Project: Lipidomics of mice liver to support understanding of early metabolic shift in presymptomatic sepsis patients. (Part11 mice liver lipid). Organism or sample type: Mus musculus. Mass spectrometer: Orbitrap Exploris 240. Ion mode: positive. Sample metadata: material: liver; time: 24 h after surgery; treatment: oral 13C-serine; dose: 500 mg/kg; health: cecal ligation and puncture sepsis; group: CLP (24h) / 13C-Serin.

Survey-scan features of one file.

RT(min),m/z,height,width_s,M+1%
10.87,817.645,1.7e5,9,56
10.87,1488.102,1.4e5,9,-
10.87,566.470,1.4e5,16,-
10.87,675.567,1.3e5,7,-
10.88,835.602,4.2e5,13,-
10.88,776.607,4.0e5,13,-
10.88,828.506,3.4e5,12,54
10.88,782.504,2.6e5,11,54
10.88,918.473,1.5e5,12,54
10.88,912.457,1.4e5,11,47
10.91,834.599,8.1e5,12,-
10.91,850.488,3.3e5,12,50
10.91,850.572,1.2e5,9,54
10.92,794.607,5.2e5,11,53
10.92,858.596,1.8e5,9,-
10.95,752.559,6.8e5,12,51
10.97,771.572,3.0e5,15,-
10.98,798.541,1.6e5,11,52
11.08,670.188,1.4e5,10,63
11.10,748.612,1.6e5,21,-
11.13,282.905,3.4e5,162,-
11.14,747.609,6.1e5,20,-
11.14,1044.204,2.3e5,28,-
11.17,806.569,8.0e5,12,54
11.17,1045.204,2.3e5,27,104
11.17,802.623,2.0e5,16,27
11.21,800.617,1.2e6,17,54
11.23,540.453,3.3e5,14,34
11.35,850.632,1.3e5,13,58
11.37,862.252,1.8e5,10,87
11.40,712.289,1.4e5,9,-
11.50,772.621,1.5e5,19,54
11.50,770.606,1.4e5,13,62
11.52,418.880,1.3e5,133,-
11.52,682.477,1.3e5,11,-
11.53,796.622,6.0e5,15,57
11.53,778.576,4.0e5,13,-
11.54,700.588,5.7e5,11,52
11.54,714.603,2.5e5,10,-
11.55,782.569,6.8e5,14,55
11.55,350.892,2.6e5,154,-
11.56,779.579,2.3e5,13,36
11.56,862.632,1.5e5,15,-
11.56,220.935,1.5e5,156,-
11.59,715.607,1.2e5,10,33
11.65,663.454,8.9e5,13,46
11.66,823.600,1.2e5,12,-
11.70,822.597,1.9e5,13,-
11.71,794.569,7.4e5,13,55
11.72,1045.204,1.7e5,16,96
11.75,770.569,8.0e5,12,54
11.77,1044.203,1.7e5,17,-
11.78,685.560,3.9e5,15,-
11.78,726.604,1.2e5,13,52
11.82,684.556,7.6e5,15,-
11.82,689.512,5.4e5,15,50
11.82,705.486,4.1e5,14,50
11.82,712.588,3.2e5,15,54
11.90,752.559,1.1e6,13,48
11.92,813.621,1.7e5,15,36
11.97,862.632,9.5e5,13,57
12.03,782.570,1.2e6,12,50
12.03,785.653,9.6e5,14,60
12.03,778.577,2.1e5,15,-
12.03,804.549,1.2e5,12,50
12.04,798.637,1.2e5,14,58
12.05,984.237,4.0e5,11,89
12.05,1012.268,1.3e5,12,99
12.08,784.578,2.4e5,15,33
12.09,763.604,7.7e5,15,-
12.12,764.608,2.1e5,15,24
12.18,1045.204,1.9e5,13,101
12.18,1044.203,1.7e5,13,-
12.23,523.451,2.2e5,12,-
12.25,688.200,2.0e5,11,32
12.42,728.560,4.0e5,12,44
12.46,239.149,1.4e5,153,-
12.47,662.572,8.3e5,11,51
12.47,950.360,1.9e5,10,-
12.47,541.460,1.7e5,14,42
12.47,754.576,1.7e5,12,-
12.48,595.470,3.6e5,12,37
12.50,203.086,1.4e5,13,-
12.51,785.653,2.7e5,15,-
12.51,921.332,2.5e5,11,84
12.51,872.568,2.0e5,14,54
12.51,814.679,1.4e5,9,-
12.52,676.588,3.9e5,10,43
12.52,758.570,3.3e5,14,68
12.52,949.361,1.8e5,10,-
12.52,826.632,1.8e5,14,56
12.53,810.599,9.2e5,14,42
12.53,826.573,1.2e5,9,-
12.53,940.556,1.2e5,10,56
12.54,920.329,3.0e5,11,-
12.54,923.328,1.4e5,11,-
12.54,524.454,1.2e5,25,-
12.55,948.360,2.5e5,11,-
12.56,786.656,1.4e5,13,-
12.58,910.237,3.5e5,12,52
12.59,909.239,3.6e5,11,-
12.63,908.238,4.1e5,12,-
12.70,1041.300,2.9e5,11,87
12.70,1040.299,2.5e5,13,-
12.73,988.235,2.0e5,15,42
12.75,718.295,3.7e5,11,41
12.75,702.321,1.3e5,9,27
12.76,796.585,5.0e5,14,56
12.76,661.559,2.4e5,17,-
12.77,681.485,3.3e5,22,-
12.78,665.510,3.3e5,17,45
12.80,660.556,4.8e5,17,-
12.82,682.487,1.3e5,18,-
12.83,688.587,1.5e5,18,52
12.86,820.584,1.6e5,14,63
12.87,566.551,4.6e5,12,50
12.87,548.540,2.6e5,12,47
12.87,639.640,1.5e5,10,53
12.88,839.635,4.3e5,23,-
12.88,588.533,2.5e5,12,46
12.92,838.632,7.3e5,19,-
13.03,1012.267,2.5e5,9,88
13.04,984.237,7.3e5,11,-
13.04,987.236,3.4e5,11,-
13.04,1043.298,1.3e5,8,-
13.05,865.651,1.3e5,19,-
13.05,499.314,1.2e5,7,-
13.06,730.574,6.3e5,11,48
13.07,521.327,1.2e5,9,-
13.07,628.500,1.2e5,3,-
13.09,575.503,4.8e5,7,39
13.09,1053.280,1.7e5,5,-
13.09,817.604,1.4e5,6,-
13.09,602.448,1.3e5,11,-
13.10,1208.002,7.6e5,4,86
13.10,677.466,3.6e5,6,38
13.10,313.274,3.6e5,6,-
13.10,337.274,2.8e5,5,-
13.10,593.514,2.4e5,5,61
13.10,424.363,1.9e5,8,-
13.11,666.603,4.9e5,6,41
13.11,683.484,1.9e5,6,-
13.11,779.905,1.7e5,4,-
13.11,658.510,1.5e5,5,-
13.11,914.344,1.4e5,5,-
13.11,1135.254,1.4e5,5,-
13.11,527.435,1.3e5,6,-
13.12,667.177,7.3e5,5,60
13.12,778.249,2.9e5,3,-
13.12,858.042,2.2e5,3,-
13.12,634.475,2.2e5,5,-
13.12,470.369,2.2e5,8,-
13.12,718.533,2.0e5,3,-
13.12,745.455,2.0e5,5,-
13.12,690.504,1.3e5,6,-
13.14,776.252,1.2e6,5,-
13.14,757.226,7.2e5,5,66
13.14,801.587,4.0e5,3,-
13.14,857.840,2.0e5,5,-
13.14,771.567,1.8e5,5,-
13.14,992.737,1.7e5,5,-
13.14,331.248,1.5e5,7,-
13.15,847.620,4.6e5,4,-
13.15,762.559,4.0e5,8,-
13.15,512.416,3.2e5,8,-
13.15,616.466,2.5e5,7,-
13.15,761.653,2.4e5,3,-
13.15,840.122,2.0e5,5,-
13.16,789.078,8.0e5,8,-
13.16,767.563,6.2e5,6,-
13.16,687.506,4.8e5,5,-
13.16,783.700,3.8e5,7,-
13.16,733.109,3.6e5,3,-
13.16,438.379,3.5e5,24,-
13.16,850.127,3.4e5,7,-
13.17,776.573,8.0e5,11,-
13.17,739.548,7.5e5,14,-
13.17,721.532,5.1e5,6,-
13.17,751.052,5.0e5,3,-
13.17,720.534,4.6e5,7,101
13.17,890.653,4.3e5,13,-
13.17,299.062,3.5e5,4,-
13.17,756.635,3.1e5,4,-
13.17,685.204,3.0e5,3,-
13.18,745.548,1.2e6,6,-
13.18,778.578,1.1e6,5,72
13.18,836.616,1.0e6,10,-
13.18,743.547,1.0e6,8,-
13.18,1113.333,9.9e5,6,-
13.18,809.092,8.5e5,3,-
13.18,840.648,8.4e5,5,50
13.18,740.549,7.8e5,11,-
13.18,855.627,7.8e5,7,-
13.18,752.556,7.6e5,7,-
13.18,716.526,7.4e5,7,-
13.18,732.541,7.2e5,12,-
13.18,777.824,7.0e5,5,51
13.18,707.522,6.9e5,3,-
13.18,1099.319,6.7e5,5,-
13.18,780.073,6.6e5,12,-
13.18,714.527,6.5e5,10,-
13.18,809.219,6.2e5,7,-
13.18,742.544,5.9e5,5,-
13.18,763.564,5.8e5,9,-
13.18,808.968,5.8e5,12,-
13.18,881.057,5.7e5,7,-
13.18,749.550,5.7e5,8,-
13.18,782.077,5.6e5,7,-
13.18,728.537,5.5e5,9,-
13.18,783.576,5.4e5,14,-
13.18,769.731,5.2e5,5,-
13.18,1093.238,5.2e5,3,103
13.18,796.334,5.2e5,5,-
13.18,783.825,5.2e5,4,-
13.18,757.843,5.0e5,3,-
13.18,753.696,4.9e5,5,-
13.18,772.691,4.9e5,7,-
13.18,812.847,4.7e5,9,-
13.18,784.577,4.7e5,9,-
13.18,756.057,4.4e5,12,-
13.18,1136.253,4.3e5,4,-
13.18,836.957,3.9e5,5,-
13.18,745.879,3.8e5,7,-
13.18,468.390,3.5e5,14,-
13.18,750.884,3.4e5,5,-
13.18,778.196,3.3e5,7,-
13.18,528.411,3.3e5,9,-
13.18,789.577,3.3e5,10,-
13.18,926.685,2.5e5,8,-
13.19,811.095,1.1e6,4,-
13.19,760.059,9.5e5,4,-
13.19,846.636,9.1e5,6,-
13.19,794.582,8.8e5,8,-
13.19,884.647,8.2e5,4,-
13.19,701.524,7.2e5,8,-
13.19,768.559,6.7e5,8,68
13.19,1095.236,6.3e5,4,-
13.19,834.615,5.8e5,13,-
13.19,888.648,5.7e5,6,-
13.19,757.558,5.6e5,9,104
13.19,564.447,5.4e5,4,-
13.19,813.596,5.3e5,6,-
13.19,1096.814,5.1e5,4,-
13.19,829.107,4.9e5,10,-
13.19,1012.269,4.8e5,5,-
13.19,779.949,4.8e5,10,-
13.19,805.464,4.8e5,11,-
13.19,752.884,4.7e5,5,-
13.19,857.633,4.6e5,16,-
13.19,792.708,4.3e5,9,-
13.19,1039.267,4.0e5,3,-
13.19,796.460,3.8e5,9,-
13.19,361.366,3.8e5,13,-
13.19,781.949,3.7e5,6,-
13.19,739.886,3.6e5,5,-
13.19,914.677,3.5e5,7,-
13.19,1058.267,3.4e5,7,-
13.19,556.441,3.1e5,10,-
13.20,774.567,1.2e6,10,-
13.20,832.610,1.2e6,11,-
13.20,586.520,1.1e6,5,53
13.20,523.451,1.1e6,4,-
13.20,1041.302,1.1e6,3,87
13.20,563.444,8.7e5,5,-
13.20,790.829,8.4e5,7,-
13.20,765.567,7.4e5,6,-
13.20,600.536,7.0e5,4,-
13.20,724.534,7.0e5,8,-
13.20,798.087,7.0e5,8,-
13.20,785.457,7.0e5,14,-
13.20,787.077,6.5e5,7,-
13.20,869.645,6.4e5,16,-
13.20,754.431,6.2e5,5,-
13.20,1082.302,6.0e5,10,-
13.20,818.102,5.8e5,9,85
13.20,796.209,5.2e5,8,-
13.20,755.222,5.0e5,10,125
13.20,783.451,4.9e5,13,-
13.20,769.897,4.9e5,8,-
13.20,776.195,4.9e5,10,-
13.20,778.714,4.8e5,5,-
13.20,765.187,4.4e5,10,-
13.20,774.694,4.3e5,4,-
13.20,792.084,4.2e5,6,-
13.20,760.226,4.1e5,13,-
13.20,893.071,3.8e5,7,-
13.20,842.617,3.6e5,4,-
13.20,734.544,3.5e5,6,-
13.20,968.210,3.4e5,3,-
13.20,762.062,3.4e5,5,-
13.20,614.484,3.3e5,8,-
13.20,875.984,3.2e5,5,-
13.20,753.056,3.2e5,7,-
13.21,767.065,1.0e6,3,-
13.21,1040.300,9.6e5,5,-
13.21,805.592,7.3e5,10,-
13.21,750.555,6.5e5,15,-
13.21,787.203,6.1e5,7,-
13.21,541.461,6.1e5,4,-
13.21,735.875,6.0e5,3,-
13.21,785.327,5.6e5,7,-
13.21,526.431,5.5e5,16,-
13.21,825.356,5.2e5,11,-
13.21,765.440,5.1e5,6,-
13.21,785.202,5.0e5,8,-
13.21,810.969,4.4e5,6,-
13.21,773.588,4.0e5,5,-
13.21,777.074,3.9e5,7,-
13.21,579.417,3.8e5,5,-
13.21,797.963,3.5e5,10,-
13.21,747.222,3.4e5,5,-
13.21,540.447,2.9e5,10,-
13.22,624.236,7.9e5,11,65
13.22,794.209,7.0e5,7,-
13.22,825.607,5.3e5,16,-
13.22,820.103,5.3e5,7,113
13.22,787.329,4.4e5,5,-
13.22,838.114,4.3e5,6,159
13.22,764.778,4.3e5,6,-
13.22,812.722,4.1e5,6,-
13.22,775.949,4.0e5,7,-
13.23,786.954,7.9e5,7,-
13.23,781.576,7.1e5,10,-
13.23,788.955,6.8e5,10,-
13.23,1204.777,6.5e5,4,65
13.23,618.582,5.8e5,4,60
13.23,794.084,5.7e5,11,-
13.23,799.714,5.2e5,11,-
13.23,482.405,5.1e5,23,-
13.23,640.563,5.0e5,4,-
13.23,1111.321,3.8e5,5,-
13.23,570.458,3.5e5,14,-
13.23,875.649,3.2e5,4,-
13.23,452.395,3.2e5,6,-
13.23,936.693,2.6e5,8,-
13.24,781.451,6.2e5,7,-
13.24,730.539,6.1e5,12,-
13.24,807.094,6.0e5,11,-
13.24,770.567,5.9e5,14,-
13.24,827.107,5.5e5,9,-
13.24,808.719,5.2e5,10,-
13.24,814.475,5.0e5,7,-
13.24,761.439,5.0e5,5,-
13.24,792.334,4.6e5,8,-
13.24,807.217,4.5e5,4,-
13.24,768.817,4.4e5,6,-
13.24,790.706,4.3e5,7,-
13.24,781.700,4.2e5,5,-
13.24,763.066,4.0e5,8,-
13.24,756.434,4.0e5,5,-
13.24,798.258,3.4e5,17,-
13.25,756.560,7.1e5,10,-
13.25,821.477,7.0e5,3,-
13.25,796.086,6.7e5,14,-
13.25,808.846,5.5e5,6,-
13.25,794.459,5.1e5,5,-
13.25,841.614,4.8e5,8,-
13.25,816.225,4.6e5,3,-
13.25,785.079,4.5e5,5,-
13.25,836.365,4.5e5,6,-
13.25,763.442,4.2e5,6,-
13.25,770.446,4.1e5,3,-
13.25,779.697,4.0e5,9,-
13.25,789.248,4.0e5,4,-
13.25,904.473,3.9e5,11,-
13.25,834.365,3.8e5,7,-
13.25,719.533,3.8e5,12,-
13.25,718.532,3.5e5,5,-
13.25,660.556,3.5e5,3,-
13.25,770.818,3.5e5,3,-
13.25,1140.092,3.4e5,3,-
13.25,747.057,3.1e5,10,-
13.25,763.313,3.1e5,8,-
13.25,496.421,2.9e5,13,-
13.25,721.203,2.7e5,4,-
13.25,841.369,2.7e5,8,-
13.27,821.603,6.9e5,14,82
13.27,766.568,6.5e5,10,-
13.27,814.348,6.2e5,12,-
13.27,828.859,6.1e5,10,-
13.27,794.334,5.7e5,5,-
13.27,847.121,5.4e5,7,-
13.27,812.471,5.4e5,11,-
13.27,808.595,5.4e5,10,-
13.27,758.224,5.3e5,10,84
13.27,816.101,5.2e5,8,-
13.27,665.512,5.2e5,3,-
13.27,755.111,4.9e5,4,-
13.27,828.984,4.8e5,6,-
13.27,766.341,4.8e5,7,-
13.27,783.204,4.8e5,5,-
13.27,861.506,4.7e5,7,-
13.27,768.010,4.7e5,8,-
13.27,803.214,4.7e5,6,-
13.27,852.500,4.6e5,5,-
13.27,915.677,4.6e5,3,-
13.27,814.223,4.4e5,7,-
13.27,904.674,3.6e5,12,-
13.27,772.319,3.4e5,5,-
13.27,704.519,2.5e5,7,-
